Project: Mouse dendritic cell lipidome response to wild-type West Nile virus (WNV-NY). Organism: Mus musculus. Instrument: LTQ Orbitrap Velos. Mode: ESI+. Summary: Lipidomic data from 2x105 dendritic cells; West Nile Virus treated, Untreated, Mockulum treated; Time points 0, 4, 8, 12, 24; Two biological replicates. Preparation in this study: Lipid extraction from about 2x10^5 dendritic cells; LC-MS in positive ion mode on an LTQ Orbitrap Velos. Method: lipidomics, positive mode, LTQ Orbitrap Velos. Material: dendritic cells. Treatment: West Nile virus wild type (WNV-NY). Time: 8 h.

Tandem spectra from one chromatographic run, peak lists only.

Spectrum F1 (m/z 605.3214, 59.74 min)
159.054 48
213.154 30
215.072 119
222.997 87
241.059 115
243.115 54
271.184 407
279.072 430
281.145 21
297.071 166
335.121 999
335.801 42
343.095 35
353.157 53
399.230 33
437.183 57
493.202 235
549.268 650
587.477 25

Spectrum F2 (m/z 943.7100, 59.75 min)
293.237 40
469.360 125
483.448 999
484.404 156
497.524 121
529.287 27
547.658 22
616.968 94
655.182 28
673.709 112
685.467 103
723.611 64
755.778 152
787.695 57
823.971 67
831.574 45
868.474 59
885.536 80
888.025 33
894.149 102
900.385 132
925.669 139
926.941 30

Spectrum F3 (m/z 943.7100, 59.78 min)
310.307 41
373.261 58
427.184 45
469.368 31
483.490 999
487.366 53
497.521 28
557.428 37
661.448 32
678.546 37
681.207 85
685.786 36
710.004 47
773.700 31
785.577 27
825.475 50
841.600 51
847.942 52
858.570 50
859.346 31
864.380 64
885.180 34
887.660 68
898.146 39
908.753 55
925.611 141
926.403 103
927.284 55

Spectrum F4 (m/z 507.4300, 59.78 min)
110.097 26
149.025 38
168.855 27
214.988 93
225.008 43
230.983 52
241.004 54
243.020 999
253.041 88
255.055 130
259.015 312
271.051 760
277.021 33
350.309 27
360.780 24
483.488 30

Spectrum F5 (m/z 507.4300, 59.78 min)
224.946 148
252.967 153
448.335 23
461.409 146
462.373 999
477.294 111
489.438 51

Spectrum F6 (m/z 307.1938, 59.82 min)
141.135 199
149.006 999
166.999 339
289.200 205

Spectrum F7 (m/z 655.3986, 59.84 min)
194.996 254
201.210 22
227.129 34
329.076 34
347.142 116
385.222 261
393.030 27
403.151 78
404.265 50
449.113 260
535.188 39
543.086 27
570.465 48
581.606 21
595.760 22
597.568 21
599.171 999
600.191 68
612.548 24
637.546 240
638.409 194
645.884 36
647.362 21

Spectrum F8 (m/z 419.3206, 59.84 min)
96.988 65
109.103 117
117.011 97
123.117 97
145.875 62
149.025 999
166.894 67
177.076 77
183.033 182
185.049 83
201.043 138
217.803 72
369.159 69
369.357 101

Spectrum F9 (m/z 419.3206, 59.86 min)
71.102 121
85.074 257
127.166 586
141.058 80
149.010 196
151.113 23
166.033 29
167.049 72
173.217 26
182.043 28
191.159 41
195.220 54
261.268 156
275.067 999
279.228 79
289.223 203
291.099 34
293.219 290
307.230 108
360.297 30
362.119 46
363.112 80
369.333 41
383.412 133
385.421 26
401.242 333
402.203 72
409.878 45

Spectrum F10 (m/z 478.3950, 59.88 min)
433.302 999
434.168 21
447.374 24
450.405 23
460.401 105
461.365 63

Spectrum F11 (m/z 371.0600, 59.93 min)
111.088 38
129.071 196
147.048 124
161.029 25
194.984 170
237.138 23
241.193 107
259.142 532
268.879 68
295.016 85
310.961 82
328.961 999
329.659 42
352.970 201
354.088 46
355.029 948

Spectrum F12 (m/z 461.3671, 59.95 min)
85.091 354
99.066 378
113.054 83
141.052 774
148.945 167
155.121 543
167.023 27
287.821 36
289.117 999
303.089 925
307.139 347
321.210 284

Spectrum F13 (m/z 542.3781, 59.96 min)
214.988 23
225.007 29
230.983 31
241.005 56
243.020 999
253.041 100
255.056 121
259.015 311
261.030 33
271.051 665
507.340 118

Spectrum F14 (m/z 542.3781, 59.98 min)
410.319 62
465.300 42
477.322 56
495.355 494
507.381 999
508.330 28
524.496 435
525.383 910

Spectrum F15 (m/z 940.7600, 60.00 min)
226.206 124
378.236 235
383.201 252
512.418 216
513.456 448
541.230 441
579.476 199
657.536 235
671.225 116
684.741 326
686.391 431
713.542 392
747.123 82
763.673 212
796.636 222
839.384 216
855.853 226
873.019 187
880.844 999
881.686 358
898.777 149
922.939 338
923.894 205

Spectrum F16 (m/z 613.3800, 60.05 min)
444.185 69
445.188 89
499.245 59
500.248 468
501.251 999
556.312 73
557.314 373
613.378 45

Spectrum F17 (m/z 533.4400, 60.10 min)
195.210 48
255.223 62
274.232 49
275.233 76
292.304 46
293.228 68
311.378 48
319.310 41
347.026 256
365.349 42
421.302 42
465.490 43
473.373 70
474.252 57
477.737 67
488.449 63
489.387 63
497.401 108
498.246 41
505.497 89
514.516 76
515.555 999
516.490 165
517.337 47
522.424 52
524.769 101
525.456 69
528.805 43

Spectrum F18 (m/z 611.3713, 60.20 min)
443.182 103
499.245 999
555.308 290
611.371 28

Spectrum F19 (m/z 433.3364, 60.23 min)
85.102 446
99.124 172
127.096 585
141.107 672
149.006 284
275.115 999
289.170 855
293.208 221
307.262 247
320.956 128
322.988 53
345.054 35
377.148 26
383.457 44
415.459 139
416.353 41

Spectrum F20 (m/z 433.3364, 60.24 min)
85.092 404
99.113 204
127.104 598
141.135 645
148.994 290
167.085 24
211.033 21
275.125 954
289.156 999
293.175 248
307.202 284
320.939 119
322.009 22
323.033 122
345.128 28
383.419 21
415.500 84
416.341 52

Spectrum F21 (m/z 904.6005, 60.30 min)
241.061 101
334.116 42
547.373 64
552.504 54
572.460 53
575.656 53
605.625 126
606.424 103
621.324 65
625.531 95
644.694 76
649.621 73
653.068 47
661.636 43
667.214 86
697.452 53
761.378 83
795.598 52
819.689 72
823.115 48
840.593 140
843.830 61
844.863 105
867.362 87
876.699 44
885.516 137
886.514 163
887.861 999

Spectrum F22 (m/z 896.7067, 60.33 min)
199.038 158
283.259 999
297.060 172
307.237 153
467.399 271
549.666 133
599.525 220
609.715 118
617.368 256
627.027 192
630.727 177
633.534 378
636.805 154
640.580 333
642.639 130
654.549 452
682.765 175
732.822 181
745.442 304
768.763 101
811.835 287
833.878 148
834.678 361
836.700 838
843.548 113
851.862 159
878.849 632
879.472 169

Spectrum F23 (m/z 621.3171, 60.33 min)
121.102 14
147.118 50
159.082 47
189.166 15
193.043 37
197.134 17
205.043 12
213.166 45
215.145 135
223.054 155
239.050 12
241.065 20
241.198 22
243.177 46
245.000 26
271.209 268
279.117 217
295.113 19
297.128 22
321.031 16
335.181 169
377.096 43
397.063 19
433.159 297
453.127 153
509.190 350
565.254 44
621.316 999

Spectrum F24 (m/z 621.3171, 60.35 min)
215.214 48
241.204 84
243.216 24
271.192 150
279.197 43
335.196 172
433.192 146
453.216 52
509.242 472
565.293 999
566.037 39
603.583 49

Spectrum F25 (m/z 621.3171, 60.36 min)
215.134 34
241.186 79
271.201 169
279.102 50
335.169 186
433.191 113
453.193 52
509.209 422
565.299 999
603.582 36
621.315 253

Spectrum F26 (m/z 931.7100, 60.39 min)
269.036 42
287.018 999
287.859 24
305.248 48
465.403 34
483.521 108
485.542 47
564.550 39
595.836 24
625.363 25
629.423 33
647.330 69
667.606 100
688.947 43
732.507 21
742.714 21
817.960 38
825.801 22
843.548 22
871.722 42
901.667 49
913.510 48
914.161 66

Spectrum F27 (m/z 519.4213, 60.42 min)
123.155 49
147.082 39
169.133 79
185.108 40
215.012 44
241.294 43
253.262 68
255.090 43
327.171 56
365.380 56
389.404 69
393.372 59
395.291 65
447.477 63
459.460 94
461.473 77
463.513 126
474.497 111
475.934 92
477.568 75
483.787 77
491.703 108
496.376 59
500.556 110
501.500 999
502.304 147
503.315 94
510.386 83

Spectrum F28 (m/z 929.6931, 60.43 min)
342.953 44
370.280 31
469.376 999
482.810 41
483.485 455
571.326 70
574.569 45
584.509 36
591.819 85
599.358 48
613.257 60
641.110 31
676.660 35
728.377 95
741.681 67
787.826 98
803.912 31
813.717 37
829.594 28
873.520 37
911.827 73
912.574 83

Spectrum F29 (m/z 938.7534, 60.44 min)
215.137 439
267.240 357
283.086 555
283.927 683
531.747 770
551.363 938
613.401 390
650.585 907
661.804 953
665.698 555
673.864 528
675.719 999
677.735 303
678.534 856
685.044 637
690.743 611
696.377 337
739.641 468
750.618 632
764.496 641
790.736 749
813.393 924
841.604 537
853.813 893
863.551 551
873.067 478
881.208 908
922.464 675

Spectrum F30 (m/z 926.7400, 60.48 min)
269.329 540
344.347 340
470.322 257
480.267 500
497.370 923
516.602 440
521.320 531
534.434 275
548.437 436
567.293 292
614.609 419
622.629 457
633.841 570
666.575 655
683.557 256
740.688 415
743.588 300
758.964 482
776.306 637
782.037 398
808.526 303
810.967 432
839.496 418
864.755 359
883.073 652
891.457 400
895.411 943
908.768 999
